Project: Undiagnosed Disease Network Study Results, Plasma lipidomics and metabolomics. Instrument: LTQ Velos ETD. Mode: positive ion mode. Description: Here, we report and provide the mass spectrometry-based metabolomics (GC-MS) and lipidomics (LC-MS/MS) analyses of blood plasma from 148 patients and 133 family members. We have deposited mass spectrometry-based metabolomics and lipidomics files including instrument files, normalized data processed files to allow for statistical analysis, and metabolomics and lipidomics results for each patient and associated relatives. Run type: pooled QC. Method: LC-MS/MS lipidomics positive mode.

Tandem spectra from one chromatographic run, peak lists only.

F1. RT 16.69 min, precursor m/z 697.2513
Tall:
638.4454
Medium:
516.4477, 517.4236
Short:
518.4908, 534.5167, 535.4581, 637.5083, 678.9116, 679.5339

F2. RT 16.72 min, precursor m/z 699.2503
Tall:
612.4873, 639.5463
Medium:
184.0349, 610.7205, 611.6950, 640.6058, 680.8960, 681.8213
Short:
326.3137, 445.2682, 516.4834, 537.6875, 554.1499, 559.3331, 573.0005, 595.1082, 618.2033, 627.5867, 641.5807

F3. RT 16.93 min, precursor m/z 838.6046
Tall:
146.9817, 570.4567, 694.4497, 753.5247
Medium:
184.0729, 548.4773, 569.4539
Short:
135.1397, 214.9898, 320.0791, 403.2959, 408.0952, 469.9823, 490.8233, 547.9119, 693.4556

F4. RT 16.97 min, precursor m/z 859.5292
Tall:
282.9645, 577.5076, 599.4922
Short:
617.5206

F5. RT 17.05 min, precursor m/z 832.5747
Tall:
184.0360, 750.5096
Medium:
185.0261, 186.0477
Short:
470.2668, 773.5368

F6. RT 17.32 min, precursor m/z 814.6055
Tall:
146.9814, 184.0731, 631.4680
Short:
99.0787, 100.0877, 125.9105, 136.0128, 169.0219, 218.1728, 274.1562, 284.9797, 353.1932, 361.2972, 402.3765, 421.9938, 717.0792

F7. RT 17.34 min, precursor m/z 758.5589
Tall:
184.0311
Medium:
185.0419, 186.0389

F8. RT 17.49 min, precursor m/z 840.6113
Tall:
781.4987, 782.5963
Medium:
184.0609, 603.5429, 627.6074, 780.5914, 802.5775, 803.6574, 840.6095
Short:
657.4537, 808.6546

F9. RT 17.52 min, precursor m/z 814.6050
Tall:
184.0731
Medium:
631.4675
Short:
106.0171, 139.8729, 212.9448, 224.0190, 337.6884, 385.1593, 492.0225, 527.3566, 529.9826, 644.9385, 772.9791

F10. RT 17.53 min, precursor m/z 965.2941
Tall:
780.7258, 781.4332, 782.5091, 802.4762, 803.5744, 828.8342, 833.7477, 879.6005, 907.4515
Medium:
741.6776, 743.3832, 778.4439, 804.7486, 805.4396, 824.2025, 829.6514, 880.5694, 887.6129, 890.5208, 906.6398, 946.9616, 947.8678

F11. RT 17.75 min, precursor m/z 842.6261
Tall:
784.6215, 804.5427
Medium:
783.6941, 805.6148
Short:
518.3437, 771.6512

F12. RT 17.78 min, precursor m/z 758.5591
Tall:
184.0433
Medium:
185.0463, 186.0546

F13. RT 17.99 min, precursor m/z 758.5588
Tall:
184.0518
Medium:
185.0118, 186.0090

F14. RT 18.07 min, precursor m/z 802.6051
Tall:
184.0732, 720.4540
Medium:
146.9817, 185.0766, 619.4628
Short:
124.9998, 597.4893

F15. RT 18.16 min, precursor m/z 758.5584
Tall:
184.0522
Medium:
185.0660, 186.0564

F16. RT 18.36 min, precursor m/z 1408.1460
Tall:
703.5948, 704.5938, 886.6593, 887.6632
Medium:
705.6075, 888.6600

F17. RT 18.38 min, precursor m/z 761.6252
Tall:
184.0800, 703.6749, 743.6620
Medium:
500.3835, 523.2697, 566.4557, 634.0157, 661.4696, 669.8229, 719.5012, 729.9699, 753.0385
Short:
578.6721, 666.4246, 689.5715

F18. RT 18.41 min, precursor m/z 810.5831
Tall:
184.0733
Medium:
185.0769, 186.0777

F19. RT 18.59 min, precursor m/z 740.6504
Tall:
184.0406
Medium:
185.0396, 186.0177, 722.6451
Short:
599.4659

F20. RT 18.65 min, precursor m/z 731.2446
Tall:
184.0732
Medium:
185.0766, 237.0789, 238.0795

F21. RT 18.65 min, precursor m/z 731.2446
Tall:
184.0315, 682.1727
Medium:
185.0279, 237.0631, 681.3223, 712.5701
Short:
238.0672

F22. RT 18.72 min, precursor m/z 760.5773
Tall:
184.0461, 701.5663
Medium:
185.0406, 186.0382

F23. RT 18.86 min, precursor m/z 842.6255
Tall:
784.6330
Medium:
783.6146, 804.6761

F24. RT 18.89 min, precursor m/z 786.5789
Tall:
184.0732, 185.0769, 186.0777
Medium:
187.0811
Short:
124.9998

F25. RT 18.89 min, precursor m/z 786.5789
Tall:
184.0287, 185.0186, 186.0161
Medium:
186.9986, 645.4294, 743.5421

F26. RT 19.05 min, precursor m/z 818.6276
Tall:
760.5854
Medium:
184.0563, 759.8352

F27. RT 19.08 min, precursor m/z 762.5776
Tall:
184.0732, 185.0769, 186.0777
Medium:
187.0811

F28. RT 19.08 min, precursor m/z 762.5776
Tall:
184.0183, 185.0214, 186.0102
Medium:
187.0234

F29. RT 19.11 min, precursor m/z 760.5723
Tall:
184.0858
Medium:
185.0792, 186.1173

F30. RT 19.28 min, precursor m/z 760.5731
Tall:
184.1073
Medium:
185.1040, 186.0879

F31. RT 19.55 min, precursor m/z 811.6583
Tall:
184.0732
Medium:
185.0769, 186.0777

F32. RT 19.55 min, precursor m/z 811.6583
Tall:
184.0073
Medium:
185.0352, 186.0493, 671.5317, 754.5806

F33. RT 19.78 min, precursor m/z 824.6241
Tall:
765.5151, 766.5377
Medium:
544.2781, 792.5904

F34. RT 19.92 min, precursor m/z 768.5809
Tall:
184.0282, 627.5543
Medium:
185.0513, 709.6095
Short:
186.0457, 527.2952, 528.4231, 626.6229

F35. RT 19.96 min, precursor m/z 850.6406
Tall:
544.3167, 791.6300, 792.6592
Medium:
184.0495, 570.4194, 627.5939, 667.5747, 765.5771, 790.4750, 816.5834, 818.5865, 833.6521, 850.6300
Short:
577.6411, 736.4537, 764.9656, 768.6777, 806.6448, 814.7943, 815.6293, 832.6374

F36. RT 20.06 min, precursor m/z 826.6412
Tall:
767.5014, 768.5782
Short:
462.4191, 504.3785, 545.3297, 794.6091

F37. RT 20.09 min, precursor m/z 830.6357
Tall:
184.0733, 647.5633
Medium:
146.9815, 185.0766, 445.2655, 771.5618
Short:
100.1248, 126.1479, 418.9197, 560.7151, 574.0935, 607.1502, 633.2465, 640.3215, 640.8055, 646.5526, 658.0763, 724.9803

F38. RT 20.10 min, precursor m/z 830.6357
Tall:
771.5172, 772.5423
Medium:
504.2446, 647.5999
Short:
184.0171, 770.6932

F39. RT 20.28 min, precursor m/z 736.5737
Tall:
184.0732
Medium:
185.0769, 186.0776

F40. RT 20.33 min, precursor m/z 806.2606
Tall:
237.0793
Medium:
184.0733, 238.0797, 239.0759
Short:
311.0976

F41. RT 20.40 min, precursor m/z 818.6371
Tall:
760.6770
Medium:
184.1099, 759.6621

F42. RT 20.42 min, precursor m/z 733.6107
Tall:
184.0732
Medium:
185.0769, 186.0777

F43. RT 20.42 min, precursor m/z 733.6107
Tall:
184.0693
Medium:
185.0582, 186.1358, 715.6808

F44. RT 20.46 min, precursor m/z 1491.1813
Tall:
731.5349, 760.5665, 943.6031
Short:
774.6349

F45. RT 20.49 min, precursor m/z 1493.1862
Tall:
731.6526, 732.6386, 760.5896, 761.5922, 762.6077, 943.6246, 944.6598, 945.7104
Medium:
733.6855, 775.6644
Short:
746.6611

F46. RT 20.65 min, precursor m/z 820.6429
Tall:
183.9730, 761.4576
Medium:
637.5147, 762.5345

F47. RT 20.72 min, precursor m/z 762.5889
Tall:
184.0732
Medium:
185.0769, 186.0776
Short:
124.9998

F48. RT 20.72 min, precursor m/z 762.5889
Tall:
184.0503
Medium:
185.0629, 186.0334, 378.2307

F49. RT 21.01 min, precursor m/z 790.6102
Tall:
184.0733, 185.0769, 186.0777
Medium:
187.0812

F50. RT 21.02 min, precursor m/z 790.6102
Tall:
184.1143, 185.0918, 186.1223
Medium:
187.1332

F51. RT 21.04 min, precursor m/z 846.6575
Tall:
788.6555
Medium:
184.0132, 787.6815, 808.7598

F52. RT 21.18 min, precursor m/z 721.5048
Tall:
184.0680
Medium:
186.2317, 537.5740, 556.6105, 580.6473, 597.5022, 663.7140
Short:
441.2371

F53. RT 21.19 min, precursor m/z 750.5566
Tall:
184.0731, 495.2658, 551.3282, 607.3909
Medium:
146.9818, 185.0773, 663.4536

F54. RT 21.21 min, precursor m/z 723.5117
Tall:
664.4827
Medium:
184.2192, 582.5419, 598.6586, 599.5623, 608.4821, 663.5579
Short:
607.3980, 625.5225, 666.9519, 723.5093

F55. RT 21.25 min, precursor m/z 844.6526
Tall:
785.5810, 786.6409
Medium:
184.1419

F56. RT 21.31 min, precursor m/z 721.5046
Tall:
184.0731
Medium:
185.0767, 186.0776

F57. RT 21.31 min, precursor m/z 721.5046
Tall:
184.0391
Medium:
185.0125, 186.0314
Short:
481.4241

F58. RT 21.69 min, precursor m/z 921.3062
Tall:
835.7064, 836.6465
Medium:
639.8176, 862.5433
Short:
305.0406, 490.4106, 715.8990, 779.5596, 839.4346, 860.4850, 861.6685

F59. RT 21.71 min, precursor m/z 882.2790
Tall:
237.0791, 238.0797, 239.0756
Medium:
240.0784
Short:
163.0601, 223.0653, 241.0714, 311.0960, 313.0983

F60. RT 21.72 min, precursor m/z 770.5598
Tall:
629.5123
Medium:
184.0138, 710.4969
